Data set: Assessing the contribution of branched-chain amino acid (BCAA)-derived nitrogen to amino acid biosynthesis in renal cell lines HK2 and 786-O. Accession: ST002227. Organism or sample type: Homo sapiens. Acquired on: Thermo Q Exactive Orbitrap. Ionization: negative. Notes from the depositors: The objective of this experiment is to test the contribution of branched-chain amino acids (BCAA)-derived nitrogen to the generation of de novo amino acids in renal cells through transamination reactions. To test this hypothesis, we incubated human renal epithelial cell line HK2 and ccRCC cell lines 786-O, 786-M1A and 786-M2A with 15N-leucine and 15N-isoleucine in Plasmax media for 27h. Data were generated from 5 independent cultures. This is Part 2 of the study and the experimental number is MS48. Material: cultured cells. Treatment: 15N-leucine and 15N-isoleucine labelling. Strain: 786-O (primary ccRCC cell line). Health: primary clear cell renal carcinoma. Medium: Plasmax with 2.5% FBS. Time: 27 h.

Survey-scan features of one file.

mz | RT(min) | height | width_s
174.828 | 6.05 | 1.0e5 | 15
127.026 | 6.05 | 4.9e4 | 24
208.923 | 6.07 | 6.9e4 | 10
154.037 | 6.09 | 2.4e5 | 39
132.954 | 6.09 | 2.2e5 | 9
78.919 | 6.09 | 1.4e5 | 31
219.186 | 6.09 | 7.7e4 | 10
147.030 | 6.09 | 6.3e4 | 40
370.867 | 6.09 | 5.1e4 | 13
187.037 | 6.11 | 8.5e5 | 16
103.999 | 6.11 | 5.1e5 | 35
138.860 | 6.11 | 3.8e5 | 56
255.034 | 6.11 | 1.2e5 | 19
76.959 | 6.11 | 7.0e4 | 40
333.012 | 6.11 | 5.9e4 | 10
411.089 | 6.13 | 7.0e4 | 23
419.176 | 6.13 | 5.4e4 | 27
115.053 | 6.15 | 7.4e5 | 8
256.059 | 6.15 | 2.8e5 | 38
141.923 | 6.15 | 2.3e5 | 82
118.951 | 6.17 | 1.1e5 | 49
153.868 | 6.17 | 9.2e4 | 15
130.957 | 6.19 | 7.3e5 | 34
233.102 | 6.19 | 9.0e4 | 37
140.071 | 6.19 | 8.7e4 | 48
114.051 | 6.19 | 5.3e4 | 11
155.865 | 6.19 | 5.1e4 | 27
399.828 | 6.19 | 5.0e4 | 7
132.954 | 6.21 | 3.3e5 | 26
111.020 | 6.21 | 2.6e5 | 6
174.828 | 6.21 | 1.1e5 | 20
201.076 | 6.21 | 6.1e4 | 25
212.023 | 6.23 | 4.2e5 | 34
258.056 | 6.23 | 1.0e5 | 37
132.873 | 6.23 | 5.3e4 | 14
293.175 | 6.26 | 6.0e5 | 42
171.066 | 6.26 | 2.2e5 | 60
132.900 | 6.26 | 2.1e5 | 47
189.076 | 6.26 | 1.2e5 | 27
269.900 | 6.26 | 1.1e5 | 42
126.905 | 6.26 | 6.7e4 | 22
215.056 | 6.26 | 5.5e4 | 17
506.625 | 6.26 | 5.4e4 | 12
132.920 | 6.26 | 5.0e4 | 28
223.108 | 6.28 | 5.9e4 | 25
156.866 | 6.28 | 5.2e4 | 19
240.064 | 6.28 | 4.6e4 | 32
244.118 | 6.30 | 7.5e4 | 36
159.066 | 6.30 | 7.4e4 | 30
347.137 | 6.30 | 6.1e4 | 31
208.904 | 6.30 | 5.0e4 | 12
223.956 | 6.30 | 4.8e4 | 10
329.152 | 6.32 | 4.4e5 | 32
111.020 | 6.32 | 4.1e5 | 6
154.869 | 6.32 | 2.1e5 | 32
294.178 | 6.32 | 1.1e5 | 39
162.839 | 6.32 | 9.1e4 | 27
114.052 | 6.32 | 7.5e4 | 17
132.862 | 6.32 | 6.1e4 | 43
145.028 | 6.32 | 5.7e4 | 20
328.756 | 6.34 | 2.4e5 | 35
384.717 | 6.34 | 1.7e5 | 34
160.841 | 6.34 | 9.9e4 | 26
93.019 | 6.34 | 8.6e4 | 9
114.060 | 6.34 | 6.6e4 | 21
341.870 | 6.34 | 5.4e4 | 20
199.097 | 6.34 | 4.7e4 | 21
121.029 | 6.36 | 5.9e5 | 26
137.891 | 6.36 | 1.6e5 | 44
96.973 | 6.36 | 9.5e4 | 14
161.045 | 6.36 | 8.4e4 | 36
316.139 | 6.36 | 6.3e4 | 24
331.983 | 6.36 | 5.5e4 | 10
152.872 | 6.38 | 3.0e5 | 34
326.759 | 6.38 | 2.8e5 | 36
96.978 | 6.38 | 1.3e5 | 10
330.155 | 6.38 | 8.7e4 | 29
191.019 | 6.38 | 7.8e4 | 22
146.045 | 6.38 | 5.9e4 | 26
242.103 | 6.40 | 1.6e5 | 29
307.166 | 6.40 | 6.7e4 | 27
274.104 | 6.42 | 1.6e5 | 24
417.179 | 6.42 | 1.5e5 | 34
331.149 | 6.42 | 1.5e5 | 35
204.087 | 6.42 | 1.4e5 | 24
177.033 | 6.42 | 7.1e4 | 27
421.929 | 6.42 | 7.0e4 | 37
138.890 | 6.42 | 6.3e4 | 16
239.129 | 6.42 | 5.7e4 | 25
178.843 | 6.42 | 4.6e4 | 16
188.092 | 6.44 | 7.1e5 | 30
275.098 | 6.44 | 3.5e5 | 29
324.762 | 6.44 | 1.5e5 | 34
156.066 | 6.44 | 9.0e4 | 16
236.105 | 6.44 | 6.5e4 | 25
328.168 | 6.46 | 1.9e5 | 34
162.040 | 6.46 | 7.8e4 | 15
208.966 | 6.46 | 6.8e4 | 17
618.548 | 6.46 | 6.2e4 | 20
224.069 | 6.46 | 5.5e4 | 21
227.092 | 6.46 | 4.9e4 | 20
96.922 | 6.48 | 5.2e5 | 15
238.127 | 6.48 | 4.9e5 | 32
270.898 | 6.48 | 2.7e5 | 42
76.970 | 6.48 | 1.5e5 | 9
226.108 | 6.48 | 9.1e4 | 31
382.720 | 6.48 | 8.4e4 | 27
215.092 | 6.48 | 6.5e4 | 32
440.679 | 6.48 | 5.9e4 | 10
100.971 | 6.48 | 5.8e4 | 16
330.165 | 6.48 | 5.1e4 | 19
244.059 | 6.48 | 5.0e4 | 4
111.020 | 6.50 | 7.9e5 | 12
268.901 | 6.50 | 5.8e5 | 46
112.017 | 6.50 | 1.9e5 | 15
444.673 | 6.50 | 1.8e5 | 31
330.753 | 6.50 | 1.7e5 | 31
187.097 | 6.50 | 4.7e4 | 14
212.928 | 6.53 | 6.9e5 | 16
154.947 | 6.53 | 4.9e5 | 30
173.957 | 6.53 | 2.6e5 | 23
290.905 | 6.53 | 2.5e5 | 17
365.888 | 6.53 | 1.2e5 | 17
500.635 | 6.53 | 1.2e5 | 26
562.587 | 6.53 | 1.1e5 | 32
448.667 | 6.53 | 6.4e4 | 14
152.029 | 6.53 | 6.4e4 | 12
622.542 | 6.53 | 6.2e4 | 11
348.875 | 6.53 | 6.2e4 | 21
402.688 | 6.53 | 5.6e4 | 14
397.197 | 6.53 | 4.7e4 | 25
268.800 | 6.55 | 7.7e5 | 41
215.041 | 6.55 | 4.2e5 | 12
390.885 | 6.55 | 3.7e5 | 27
140.010 | 6.55 | 2.3e5 | 10
560.590 | 6.55 | 1.8e5 | 29
272.794 | 6.55 | 1.7e5 | 37
150.032 | 6.55 | 1.7e5 | 14
504.629 | 6.55 | 1.5e5 | 24
251.018 | 6.55 | 1.4e5 | 11
388.712 | 6.55 | 1.3e5 | 31
442.676 | 6.55 | 1.3e5 | 30
207.978 | 6.55 | 1.2e5 | 10
446.670 | 6.55 | 1.2e5 | 32
564.584 | 6.55 | 1.0e5 | 26
138.875 | 6.55 | 9.1e4 | 12
558.593 | 6.55 | 7.8e4 | 29
506.625 | 6.55 | 7.6e4 | 20
483.882 | 6.55 | 6.9e4 | 14
354.909 | 6.55 | 6.0e4 | 7
155.946 | 6.55 | 5.3e4 | 16
125.900 | 6.55 | 5.3e4 | 6
576.563 | 6.55 | 5.1e4 | 14
479.887 | 6.55 | 4.9e4 | 21
266.803 | 6.57 | 4.2e5 | 40
335.901 | 6.57 | 3.6e5 | 21
380.905 | 6.57 | 3.3e5 | 28
366.885 | 6.57 | 2.9e5 | 17
183.015 | 6.57 | 2.4e5 | 10
210.842 | 6.57 | 2.3e5 | 43
386.715 | 6.57 | 2.0e5 | 32
502.632 | 6.57 | 1.8e5 | 27
76.970 | 6.57 | 1.4e5 | 14
174.954 | 6.57 | 1.4e5 | 47
397.864 | 6.57 | 1.1e5 | 6
469.002 | 6.57 | 1.1e5 | 9
458.882 | 6.57 | 1.0e5 | 14
164.839 | 6.57 | 9.8e4 | 10
209.975 | 6.57 | 9.6e4 | 9
136.877 | 6.57 | 8.4e4 | 15
620.545 | 6.57 | 8.3e4 | 7
474.841 | 6.57 | 8.3e4 | 20
316.980 | 6.57 | 8.3e4 | 11
318.060 | 6.57 | 5.7e4 | 15
424.855 | 6.57 | 5.5e4 | 7
169.098 | 6.59 | 6.8e5 | 19
364.888 | 6.59 | 6.5e5 | 17
270.797 | 6.59 | 5.6e5 | 37
132.946 | 6.59 | 4.7e5 | 20
233.924 | 6.59 | 3.6e5 | 32
414.875 | 6.59 | 3.1e5 | 15
396.864 | 6.59 | 2.3e5 | 23
132.886 | 6.59 | 2.0e5 | 5
379.908 | 6.59 | 1.7e5 | 20
439.875 | 6.59 | 1.7e5 | 16
306.076 | 6.59 | 1.5e5 | 15
518.848 | 6.59 | 1.4e5 | 10
205.074 | 6.59 | 1.1e5 | 11
208.904 | 6.59 | 1.1e5 | 10
78.959 | 6.59 | 9.3e4 | 24
162.842 | 6.59 | 9.2e4 | 10
370.868 | 6.59 | 8.5e4 | 28
252.924 | 6.59 | 6.2e4 | 10
561.859 | 6.59 | 6.0e4 | 7
457.886 | 6.59 | 5.7e4 | 11
395.868 | 6.59 | 5.7e4 | 10
140.872 | 6.59 | 4.9e4 | 6
128.892 | 6.61 | 5.5e5 | 6
174.946 | 6.61 | 4.7e5 | 25
150.886 | 6.61 | 3.6e5 | 32
440.871 | 6.61 | 3.1e5 | 19
310.901 | 6.61 | 2.5e5 | 42
134.943 | 6.61 | 1.9e5 | 18
236.927 | 6.61 | 1.6e5 | 38
239.003 | 6.61 | 1.5e5 | 26
208.845 | 6.61 | 1.4e5 | 48
96.960 | 6.61 | 1.3e5 | 11
316.901 | 6.61 | 1.2e5 | 39
262.783 | 6.61 | 1.1e5 | 13
484.879 | 6.61 | 9.4e4 | 14
413.878 | 6.61 | 8.2e4 | 15
264.780 | 6.61 | 7.5e4 | 13
517.851 | 6.61 | 7.3e4 | 11
154.928 | 6.61 | 7.2e4 | 19
562.856 | 6.61 | 6.5e4 | 14
98.963 | 6.61 | 5.3e4 | 40
253.015 | 6.61 | 4.9e4 | 14
311.911 | 6.63 | 7.1e5 | 39
234.930 | 6.63 | 4.5e5 | 39
152.883 | 6.63 | 4.0e5 | 43
248.053 | 6.63 | 3.4e5 | 57
315.904 | 6.63 | 2.1e5 | 40
356.915 | 6.63 | 1.9e5 | 32
154.880 | 6.63 | 1.4e5 | 32
212.839 | 6.63 | 1.2e5 | 19
208.946 | 6.63 | 1.0e5 | 15
389.888 | 6.63 | 9.0e4 | 23
304.015 | 6.63 | 6.9e4 | 42
284.774 | 6.63 | 6.3e4 | 15
382.901 | 6.63 | 5.3e4 | 8
306.012 | 6.63 | 5.0e4 | 27
363.971 | 6.65 | 5.2e4 | 15
144.869 | 6.67 | 4.5e5 | 32
146.866 | 6.67 | 4.2e5 | 14
128.892 | 6.67 | 4.2e5 | 27
251.945 | 6.67 | 2.9e5 | 37
96.967 | 6.67 | 1.2e5 | 27
233.934 | 6.67 | 1.2e5 | 38
260.917 | 6.67 | 1.0e5 | 33
204.825 | 6.67 | 8.0e4 | 18
202.828 | 6.67 | 5.1e4 | 15
292.891 | 6.69 | 1.4e5 | 43
235.930 | 6.69 | 1.1e5 | 34
436.889 | 6.69 | 6.8e4 | 30
510.875 | 6.69 | 5.2e4 | 22
328.924 | 6.71 | 6.5e4 | 27
255.938 | 6.71 | 6.5e4 | 13
301.931 | 6.71 | 6.3e4 | 23
346.890 | 6.73 | 1.6e5 | 33
355.918 | 6.73 | 1.1e5 | 32
433.895 | 6.73 | 8.8e4 | 28
392.023 | 6.73 | 5.5e4 | 13
127.015 | 6.73 | 5.2e4 | 32
434.892 | 6.75 | 1.7e5 | 32
148.863 | 6.75 | 1.6e5 | 33
128.900 | 6.75 | 1.1e5 | 40
302.927 | 6.75 | 1.1e5 | 33
358.912 | 6.75 | 8.5e4 | 28
329.922 | 6.78 | 7.7e5 | 37
406.901 | 6.78 | 1.7e5 | 35
216.964 | 6.78 | 8.2e4 | 33
253.941 | 6.80 | 2.3e5 | 35
276.931 | 6.82 | 6.9e5 | 35
146.082 | 6.82 | 5.5e5 | 8
121.029 | 6.82 | 4.9e5 | 22
146.866 | 6.82 | 3.9e5 | 19
197.957 | 6.82 | 3.8e5 | 34
257.924 | 6.82 | 2.6e5 | 35
259.920 | 6.82 | 1.8e5 | 30
278.937 | 6.82 | 6.7e4 | 34
247.060 | 6.84 | 8.4e4 | 38
275.934 | 6.86 | 1.8e5 | 35
193.978 | 6.86 | 9.3e4 | 23
212.883 | 6.86 | 5.4e4 | 19
199.953 | 6.91 | 1.9e5 | 35
200.951 | 6.91 | 1.0e5 | 34
278.928 | 6.91 | 9.1e4 | 30
89.969 | 6.91 | 5.5e4 | 15
254.938 | 6.93 | 4.6e5 | 35
96.979 | 6.93 | 7.5e4 | 19
242.960 | 6.93 | 5.7e4 | 32
142.972 | 6.95 | 1.7e5 | 18
140.975 | 6.95 | 1.2e5 | 27
178.054 | 6.95 | 1.1e5 | 60
87.972 | 6.95 | 7.7e4 | 19
110.899 | 6.95 | 7.3e4 | 37
112.017 | 6.97 | 2.8e5 | 9
196.064 | 6.97 | 1.6e5 | 40
286.879 | 6.97 | 5.2e4 | 9
277.931 | 6.99 | 1.4e5 | 32
195.975 | 6.99 | 1.1e5 | 25
197.973 | 6.99 | 7.1e4 | 18
247.040 | 6.99 | 6.0e4 | 34
117.019 | 7.01 | 3.2e5 | 29
183.082 | 7.01 | 2.7e5 | 29
126.903 | 7.01 | 1.3e5 | 40
150.889 | 7.01 | 1.2e5 | 39
144.969 | 7.01 | 4.9e4 | 10
112.985 | 7.03 | 2.2e5 | 38
99.926 | 7.03 | 2.2e5 | 65
88.004 | 7.03 | 1.1e5 | 21
348.887 | 7.03 | 7.1e4 | 29
102.019 | 7.03 | 6.0e4 | 19
254.033 | 7.05 | 2.6e5 | 11
232.051 | 7.05 | 2.2e5 | 10
112.023 | 7.05 | 2.1e5 | 5
234.048 | 7.05 | 1.2e5 | 11
137.024 | 7.05 | 5.5e4 | 15
170.101 | 7.05 | 5.1e4 | 11
283.029 | 7.07 | 5.6e5 | 27
216.043 | 7.07 | 3.2e5 | 8
89.024 | 7.07 | 2.9e5 | 49
87.008 | 7.07 | 2.2e5 | 52
256.030 | 7.07 | 2.2e5 | 10
116.035 | 7.07 | 1.5e5 | 42
369.950 | 7.07 | 1.5e5 | 10
282.033 | 7.07 | 1.4e5 | 27
487.012 | 7.07 | 1.4e5 | 5
108.902 | 7.07 | 1.4e5 | 39
321.003 | 7.07 | 1.3e5 | 13
218.040 | 7.07 | 1.3e5 | 10
393.156 | 7.07 | 9.6e4 | 9
204.040 | 7.07 | 9.4e4 | 10
373.944 | 7.07 | 9.0e4 | 6
318.009 | 7.07 | 8.7e4 | 22
111.015 | 7.07 | 6.8e4 | 8
360.010 | 7.07 | 6.6e4 | 13
152.886 | 7.07 | 6.5e4 | 13
156.043 | 7.07 | 6.1e4 | 15
469.002 | 7.09 | 5.9e5 | 6
157.036 | 7.09 | 3.7e5 | 23
390.029 | 7.09 | 3.4e5 | 6
392.022 | 7.09 | 3.4e5 | 6
319.006 | 7.09 | 3.3e5 | 24
269.058 | 7.09 | 3.2e5 | 6
361.006 | 7.09 | 3.0e5 | 9
313.048 | 7.09 | 2.8e5 | 5
245.043 | 7.09 | 2.4e5 | 29
234.921 | 7.09 | 2.3e5 | 11
371.947 | 7.09 | 1.5e5 | 11
468.005 | 7.09 | 1.4e5 | 6
546.978 | 7.09 | 9.8e4 | 6
346.007 | 7.09 | 9.7e4 | 7
125.899 | 7.09 | 9.6e4 | 10
131.035 | 7.09 | 9.3e4 | 37
270.055 | 7.09 | 8.9e4 | 5
242.103 | 7.09 | 8.7e4 | 14
168.077 | 7.09 | 8.6e4 | 7
108.937 | 7.09 | 8.6e4 | 9
427.908 | 7.09 | 8.2e4 | 6
111.008 | 7.09 | 8.1e4 | 6
93.019 | 7.09 | 8.0e4 | 19
139.984 | 7.09 | 7.6e4 | 6
119.947 | 7.09 | 7.5e4 | 5
311.901 | 7.09 | 6.8e4 | 11
376.117 | 7.09 | 6.6e4 | 6
431.902 | 7.09 | 6.3e4 | 11
348.875 | 7.09 | 5.9e4 | 6
183.015 | 7.09 | 5.5e4 | 10
364.888 | 7.12 | 7.3e5 | 6
244.059 | 7.12 | 6.1e5 | 11
212.928 | 7.12 | 6.1e5 | 7
268.901 | 7.12 | 4.2e5 | 34
345.010 | 7.12 | 2.9e5 | 11
129.055 | 7.12 | 2.6e5 | 374
290.905 | 7.12 | 2.5e5 | 7
270.898 | 7.12 | 1.9e5 | 13
130.051 | 7.12 | 1.4e5 | 47
76.970 | 7.12 | 1.4e5 | 8
142.050 | 7.12 | 1.3e5 | 34
429.905 | 7.12 | 1.3e5 | 8
227.128 | 7.12 | 7.6e4 | 10
187.097 | 7.12 | 6.5e4 | 6
269.900 | 7.12 | 6.5e4 | 20
273.101 | 7.14 | 5.3e5 | 11
238.127 | 7.14 | 3.3e5 | 14
575.110 | 7.14 | 2.5e5 | 7
179.055 | 7.14 | 2.0e5 | 18
576.108 | 7.14 | 1.7e5 | 7
96.960 | 7.14 | 1.2e5 | 11
347.007 | 7.14 | 1.0e5 | 9
132.030 | 7.14 | 6.1e4 | 9
144.066 | 7.14 | 5.8e4 | 10
121.029 | 7.16 | 6.1e5 | 6
162.040 | 7.16 | 4.3e5 | 9
329.152 | 7.16 | 2.8e5 | 11
417.179 | 7.16 | 9.9e4 | 7
328.168 | 7.16 | 9.7e4 | 10
153.071 | 7.16 | 9.1e4 | 152
174.828 | 7.16 | 8.6e4 | 10
531.054 | 7.16 | 6.4e4 | 10
215.092 | 7.16 | 6.1e4 | 14
131.956 | 7.16 | 6.0e4 | 4
471.001 | 7.16 | 5.4e4 | 9
163.024 | 7.16 | 5.3e4 | 16
135.894 | 7.18 | 4.2e5 | 25
118.951 | 7.18 | 1.1e5 | 44
76.959 | 7.18 | 9.1e4 | 15
153.868 | 7.18 | 8.0e4 | 14
290.059 | 7.18 | 7.8e4 | 7
